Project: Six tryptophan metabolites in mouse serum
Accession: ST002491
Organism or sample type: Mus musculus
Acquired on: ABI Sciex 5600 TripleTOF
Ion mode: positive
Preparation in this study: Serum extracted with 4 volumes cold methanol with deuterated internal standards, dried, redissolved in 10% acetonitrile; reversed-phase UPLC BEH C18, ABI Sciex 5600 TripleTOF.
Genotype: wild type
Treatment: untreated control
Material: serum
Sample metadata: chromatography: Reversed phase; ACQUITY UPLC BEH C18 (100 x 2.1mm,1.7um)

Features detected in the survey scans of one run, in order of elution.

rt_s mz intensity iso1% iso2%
620 383.1637 2.6e3 - -
625 236.1604 1.3e3 - -
625 261.1083 1.0e3 - -
625 214.1787 8.8e2 - -
625 209.1153 1.7e2 - -
627 254.1713 7.5e2 - -
630 227.1238 8.8e2 - -
630 341.1911 7.9e2 - -
630 979.7876 6.0e2 - -
630 321.1647 6.0e2 - -
630 263.1613 4.9e2 - -
630 784.5725 3.5e2 - -
632 873.2229 4.0e3 143 -
632 974.6903 3.4e3 91 -
632 875.5197 2.4e3 - -
632 976.2382 2.4e3 118 -
632 977.5725 2.1e3 89 -
632 988.4780 2.1e3 - -
632 973.9081 2.0e3 102 -
632 875.9190 2.0e3 - -
632 972.0162 2.0e3 164 -
632 988.5886 2.0e3 - -
632 976.7961 1.7e3 142 -
632 974.1379 1.7e3 125 -
632 971.8041 1.6e3 180 -
632 971.9136 1.4e3 250 -
632 967.7115 1.4e3 - -
632 978.8954 1.3e3 - -
632 985.1153 1.1e3 - -
632 978.1215 1.1e3 68 -
632 877.4177 1.0e3 - -
632 966.1450 8.6e2 - -
634 520.3335 4.0e3 - -
634 956.2433 3.2e3 - -
634 956.0144 3.1e3 97 -
634 956.4677 2.9e3 - -
634 976.3406 1.9e3 121 -
634 307.1497 1.2e3 - -
634 981.5620 1.2e3 - -
634 295.1492 9.3e2 - -
634 979.3419 8.2e2 - -
634 369.2221 7.5e2 - -
634 303.1547 6.3e2 - -
634 311.1804 5.6e2 - -
634 317.1332 5.4e2 - -
634 706.4156 4.4e2 - -
634 283.1860 4.4e2 - -
634 197.1515 4.1e2 - -
634 253.1771 3.2e2 - -
637 543.3166 9.6e2 - -
637 265.1394 5.1e2 - -
637 387.2273 3.4e2 - -
639 948.7972 3.1e3 - -
639 261.1069 1.7e3 - -
639 480.2713 1.2e3 - -
639 401.2119 7.7e2 - -
642 297.1652 2.7e3 - -
642 383.2007 1.6e3 - -
644 877.6137 6.3e2 - -
646 968.1322 4.0e3 - -
646 969.2427 3.8e3 - -
646 971.3515 3.4e3 - -
646 972.6810 2.8e3 - -
646 972.9043 2.5e3 96 -
646 972.7932 2.4e3 53 -
646 971.4625 2.2e3 - -
646 968.0239 1.8e3 - -
646 971.5732 1.7e3 - -
646 975.7924 1.4e3 - -
646 871.4196 1.4e3 - -
646 698.2346 1.4e3 - -
646 874.1203 1.3e3 - -
646 975.3461 1.2e3 - -
646 554.3235 7.7e2 - -
646 966.6889 7.1e2 - -
646 981.4699 4.8e2 - -
646 878.3148 3.4e2 - -
649 812.4017 1.1e3 - -
649 299.1775 3.7e2 - -
651 542.3158 2.2e3 - -
651 193.1571 1.8e3 - -
651 325.1597 1.7e3 - -
651 307.1463 7.6e2 - -
651 359.2011 3.0e2 - -
653 373.2170 1.9e3 - -
653 521.3361 1.4e3 - -
653 368.2575 7.5e2 - -
653 746.4121 4.8e2 - -
653 235.1297 4.7e2 - -
653 153.1260 3.2e2 - -
653 692.4001 3.0e2 - -
658 213.1467 2.6e3 - -
658 253.1392 1.5e3 - -
658 441.2035 5.5e2 - -
658 313.1590 4.9e2 - -
658 167.1419 4.5e2 - -
658 392.2234 4.3e2 - -
658 275.1225 2.9e2 - -
661 289.1392 8.1e2 - -
661 293.1692 5.5e2 - -
661 425.3051 4.3e2 - -
661 239.1243 4.0e2 - -
661 100.9562 2.3e2 - -
663 149.0227 2.0e3 - -
663 447.2885 1.5e3 - -
663 245.0760 9.9e2 - -
663 365.1896 9.2e2 - -
663 442.3348 7.0e2 - -
663 712.3667 6.1e2 - -
663 355.2033 5.4e2 - -
663 299.1438 5.0e2 - -
663 294.1685 4.9e2 - -
663 233.1135 4.9e2 - -
663 503.2960 4.6e2 - -
663 303.1563 4.4e2 - -
663 84.9594 4.0e2 - -
663 236.1634 3.6e2 - -
663 140.0675 3.6e2 - -
663 53.0158 3.4e2 - -
663 179.1415 3.3e2 - -
663 393.2214 2.6e2 - -
663 171.1369 2.5e2 - -
663 69.9931 2.3e2 - -
663 194.1167 1.9e2 - -
665 271.0920 1.7e3 25 -
665 714.3734 5.0e2 - -
665 249.1101 4.8e2 - -
665 203.1048 3.9e2 - -
665 266.1402 3.6e2 - -
665 590.3101 3.0e2 - -
665 636.3741 2.8e2 - -
665 238.1515 2.5e2 - -
668 982.4663 4.1e3 - -
668 984.4666 2.3e3 - -
668 984.7971 1.8e3 - -
668 373.2701 1.2e3 - -
668 984.9053 1.1e3 - -
668 982.7994 1.0e3 - -
668 986.7966 9.7e2 - -
668 988.2387 7.2e2 - -
668 431.2719 5.9e2 - -
668 455.2196 5.7e2 - -
668 742.3829 1.8e2 - -
670 269.1359 2.9e2 - -
670 433.2172 2.0e2 - -
672 251.1259 1.8e3 - -
672 209.1159 8.1e2 - -
672 277.1389 7.8e2 - -
672 385.2195 5.3e2 - -
672 483.2046 5.3e2 - -
672 690.3871 4.3e2 - -
672 328.2445 3.4e2 - -
672 569.3333 2.9e2 - -
672 519.3242 2.7e2 - -
672 371.2016 2.6e2 - -
672 327.1759 2.4e2 - -
672 110.0079 2.3e2 - -
672 620.3453 2.2e2 - -
672 61.0075 1.9e2 - -
672 133.9281 1.5e2 - -
675 397.1786 2.2e3 21 12
675 357.1877 4.7e2 - -
675 442.3312 3.8e2 - -
675 299.1812 2.4e2 - -
675 125.9851 1.7e2 - -
677 375.1979 1.6e3 - -
677 740.4178 2.7e2 - -
677 192.1371 1.8e2 - -
677 676.3724 1.7e2 - -
677 567.3162 1.6e2 - -
680 61.0397 2.0e2 - -
680 184.0567 1.6e2 - -
682 279.0600 8.2e2 - -
682 389.2642 6.3e2 - -
682 509.1842 3.6e2 - -
682 179.1047 2.3e2 - -
682 351.1781 2.1e2 - -
684 648.3835 3.6e2 - -
684 253.1055 3.1e2 - -
684 413.2558 2.9e2 - -
684 253.1788 2.8e2 - -
684 289.1761 2.8e2 - -
684 235.0952 2.6e2 - -
684 199.1677 2.6e2 - -
684 267.1922 2.5e2 - -
684 570.3472 2.3e2 - -
684 96.9602 2.2e2 - -
684 546.3396 1.9e2 - -
684 249.1821 1.8e2 - -
684 726.4023 1.8e2 - -
684 776.4265 1.8e2 - -
684 163.0757 1.8e2 - -
684 99.9685 1.4e2 - -
684 237.1820 1.2e2 - -
687 489.3132 5.1e2 - -
687 227.1246 4.6e2 - -
687 112.9554 4.3e2 - -
687 391.2120 4.3e2 - -
687 321.2030 4.3e2 - -
687 385.2656 4.2e2 - -
687 241.1408 4.0e2 - -
687 291.1553 3.9e2 - -
687 167.1049 3.9e2 - -
687 82.9965 3.6e2 - -
687 405.1871 3.3e2 - -
687 301.1385 3.3e2 - -
687 280.1862 3.2e2 - -
687 163.1469 3.2e2 - -
687 183.1366 3.1e2 - -
687 353.1915 3.1e2 - -
687 271.1488 3.1e2 - -
687 315.1727 3.1e2 - -
687 181.1576 2.9e2 - -
687 145.9537 2.9e2 - -
687 705.4077 2.8e2 - -
687 331.1863 2.8e2 - -
687 308.1901 2.5e2 - -
687 373.2663 2.4e2 - -
687 356.2726 2.3e2 - -
687 169.1218 2.3e2 - -
687 498.3364 2.2e2 - -
687 279.1915 2.2e2 - -
687 53.8441 2.1e2 - -
687 335.1821 2.1e2 - -
687 97.9682 2.0e2 - -
687 297.2407 2.0e2 - -
687 389.1926 2.0e2 - -
687 151.1108 1.9e2 - -
687 762.4335 1.8e2 - -
687 81.9374 1.8e2 - -
687 366.1905 1.7e2 - -
689 68.9934 2.6e2 - -
689 293.1347 2.4e2 - -
689 339.2110 2.0e2 - -
691 343.2595 2.9e3 - -
691 109.1003 1.1e3 - -
691 155.1055 8.4e2 - -
696 251.1229 5.4e2 - -
696 915.5182 3.5e2 - -
696 195.0992 2.4e2 - -
696 392.2853 2.4e2 - -
699 526.2866 1.8e3 - -
699 339.1748 1.5e3 - -
699 240.1578 6.8e2 - -
699 180.1346 6.3e2 - -
699 197.1515 5.3e2 - -
699 500.2711 4.8e2 - -
699 299.1834 4.7e2 - -
699 528.2972 4.6e2 - -
699 730.3771 4.1e2 - -
699 654.3644 4.0e2 - -
699 710.4062 3.7e2 - -
699 319.1851 2.6e2 - -
699 834.5938 2.5e2 - -
701 237.1464 2.1e3 - -
701 385.2246 4.7e2 - -
703 383.1790 1.7e3 30 -
703 277.1387 1.7e3 - -
703 219.1350 7.2e2 - -
703 223.1312 4.3e2 - -
706 268.1864 2.2e3 - -
706 211.1676 1.3e3 25 -
706 268.1524 1.3e3 - -
706 193.1570 1.0e3 - -
706 378.2251 7.2e2 - -
706 634.3700 5.7e2 - -
706 175.1471 5.6e2 - -
706 935.5049 4.3e2 - -
706 548.2693 4.2e2 - -
706 261.1448 3.9e2 - -
706 758.4132 2.7e2 - -
708 311.1799 1.6e3 - -
708 673.2208 9.7e2 - -
708 726.3904 8.1e2 - -
708 352.2127 5.1e2 - -
708 690.3825 4.8e2 - -
708 762.4107 4.5e2 - -
708 567.3181 4.0e2 - -
710 411.1956 3.7e3 - -
710 253.1398 8.6e2 - -
710 195.1365 6.8e2 - -
710 387.2327 3.9e2 - -
710 337.1611 3.6e2 - -
710 297.1695 3.6e2 - -
710 237.1819 3.3e2 - -
713 209.1514 3.1e2 - -
713 307.1492 2.7e2 - -
713 266.1475 2.0e2 - -
715 223.0620 3.1e3 25 -
715 698.4114 1.1e3 - -
715 207.1358 6.8e2 - -
715 265.1402 6.5e2 - -
715 207.0315 3.6e2 - -
718 255.1570 1.9e3 - -
718 277.1394 1.4e3 - -
718 299.1831 1.1e3 - -
718 422.2519 6.0e2 - -
718 293.1705 4.2e2 - -
718 355.2451 3.4e2 - -
718 301.1381 2.6e2 - -
720 339.1753 3.1e3 - -
720 427.2050 1.6e3 - -
720 225.1471 1.1e3 - -
720 223.1676 6.8e2 - -
720 247.1290 6.1e2 - -
720 725.4250 6.1e2 - -
720 714.3860 5.2e2 - -
720 736.3933 5.1e2 - -
720 331.1869 4.8e2 - -
720 352.2160 4.7e2 - -
720 365.2260 4.4e2 - -
720 345.2418 4.3e2 - -
720 162.0749 4.1e2 - -
720 379.2053 3.5e2 - -
720 647.3623 3.0e2 - -
720 108.0801 2.9e2 - -
720 285.1398 2.5e2 - -
722 297.2018 4.3e2 - -
722 654.3874 4.2e2 - -
722 271.1877 4.2e2 - -
722 385.2298 3.8e2 - -
722 60.0444 3.7e2 - -
725 227.1630 3.5e3 - -
725 267.1553 2.1e3 - -
725 369.2221 1.6e3 - -
725 261.1446 1.3e3 - -
725 566.3162 1.1e3 - -
725 746.4130 1.1e3 - -
725 519.3180 5.5e2 - -
725 345.2005 4.2e2 - -
725 409.2141 3.3e2 - -
727 407.2419 1.8e3 - -
727 342.2620 1.8e3 - -
727 702.3947 1.2e3 - -
727 748.4309 8.9e2 - -
729 343.1851 3.7e3 - -
729 738.4137 2.3e3 - -
729 668.4016 2.2e3 27 -
732 335.2170 1.4e3 - -
732 333.2010 1.2e3 - -
732 646.3612 9.7e2 - -
732 309.1653 8.9e2 - -
732 605.3569 8.5e2 - -
732 370.2266 6.5e2 - -
732 774.4076 6.2e2 - -
732 377.2247 5.9e2 - -
732 289.1368 5.4e2 - -
732 325.1596 4.5e2 - -
732 345.6828 4.0e2 - -
734 512.3286 4.0e3 - -
734 590.3156 2.0e3 - -
734 353.2266 1.6e3 - -
734 654.4188 1.3e3 - -
734 724.4276 1.3e3 - -
734 534.3125 1.3e3 - -
734 792.4192 1.3e3 - -
734 500.3722 1.2e3 - -
734 769.4464 1.2e3 - -
734 786.4271 1.2e3 - -
734 341.1896 1.0e3 - -
734 191.1054 7.7e2 - -
734 193.1210 5.5e2 - -
734 255.1939 4.8e2 - -
734 185.1523 4.6e2 - -
734 747.4182 4.3e2 - -
734 143.9581 4.1e2 - -
737 638.3923 2.8e3 - -
737 718.4188 2.0e3 - -
737 431.2580 1.7e3 - -
737 271.1858 1.4e3 - -
737 505.3276 1.1e3 - -
737 235.1678 8.2e2 - -
737 755.4233 6.4e2 - -
737 770.4050 5.2e2 - -
739 622.3636 2.4e3 34 -
739 294.2031 2.1e3 - -
739 688.3742 2.1e3 - -
739 604.3529 1.6e3 - -
739 349.1980 1.3e3 - -
739 658.3610 1.1e3 - -
739 211.1317 1.1e3 - -
739 295.1875 9.7e2 - -
739 620.3483 7.6e2 - -
739 661.3805 6.2e2 - -
739 371.2373 6.0e2 - -
739 291.1916 4.6e2 - -
741 331.2077 3.1e3 - -
741 673.3805 2.9e3 - -
741 635.4013 2.0e3 - -
741 313.1976 1.9e3 - -
741 351.2114 1.7e3 - -
741 632.3456 1.4e3 - -
741 393.2255 1.4e3 - -
741 756.4019 1.4e3 - -
741 457.3271 1.2e3 - -
741 347.1805 5.7e2 - -
744 279.1553 2.1e3 - -
744 721.4355 1.9e3 - -
744 810.4277 1.0e3 - -
744 197.1519 6.9e2 - -
